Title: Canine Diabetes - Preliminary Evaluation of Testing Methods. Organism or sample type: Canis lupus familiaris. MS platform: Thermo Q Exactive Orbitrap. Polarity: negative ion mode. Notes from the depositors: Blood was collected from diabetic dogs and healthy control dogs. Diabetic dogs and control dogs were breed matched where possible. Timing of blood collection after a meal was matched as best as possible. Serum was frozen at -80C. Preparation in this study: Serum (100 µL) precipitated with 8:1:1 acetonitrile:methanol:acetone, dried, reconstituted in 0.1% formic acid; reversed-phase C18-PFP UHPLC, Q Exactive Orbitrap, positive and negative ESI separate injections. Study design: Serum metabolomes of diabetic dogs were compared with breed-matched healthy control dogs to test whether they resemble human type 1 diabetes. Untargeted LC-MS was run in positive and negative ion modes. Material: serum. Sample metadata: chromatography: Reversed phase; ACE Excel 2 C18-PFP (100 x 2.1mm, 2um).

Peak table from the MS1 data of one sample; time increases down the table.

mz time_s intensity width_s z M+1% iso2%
324.8338 957 3.0e4 35 - - -
256.8462 958 4.1e5 134 - - -
403.1583 958 3.4e5 4 1 33 -
371.2199 958 2.7e5 4 1 29 -
451.1635 958 1.5e5 4 1 23 34
116.7954 958 7.6e4 4 - - -
252.9032 958 7.4e4 138 - - -
284.8413 958 3.8e4 56 - - -
439.2074 958 3.6e4 4 - - -
184.0627 958 3.1e4 9 - - -
432.1610 958 3.1e4 3 - - -
349.2383 959 7.5e4 4 - - -
257.8455 959 8.9e4 125 - - -
238.9129 960 3.0e4 20 - - -
90.0093 962 8.8e4 5 - - -
148.9387 963 8.8e4 248 - - -
137.9668 963 3.5e4 44 - - -
186.0785 963 5.4e4 9 - - -
264.8589 963 3.7e4 57 - - -
538.1273 963 3.0e4 13 - - -
318.7788 964 5.2e4 79 1 14 37
338.7610 964 3.4e4 51 1 24 -
329.2487 968 1.9e5 4 1 26 -
123.9020 968 1.7e5 68 - - -
205.9662 968 1.4e5 41 - - -
223.7983 968 3.8e4 15 - - -
116.7949 969 5.0e4 8 - - -
740.5241 969 3.3e4 23 - - -
162.0674 970 3.4e4 4 - - -
149.0467 971 7.1e4 30 - - -
99.9254 972 3.0e5 16 - - -
473.2823 972 7.4e4 17 - - -
408.1609 972 4.2e4 5 1 26 -
142.9290 973 3.6e5 194 - - -
162.9310 973 2.7e5 6 1 12 -
98.9389 973 2.7e5 24 - - -
427.1633 973 2.7e5 5 1 28 42
102.9325 973 2.6e5 112 - - -
159.9391 973 2.0e5 56 - - -
161.9352 973 1.4e5 9 - - -
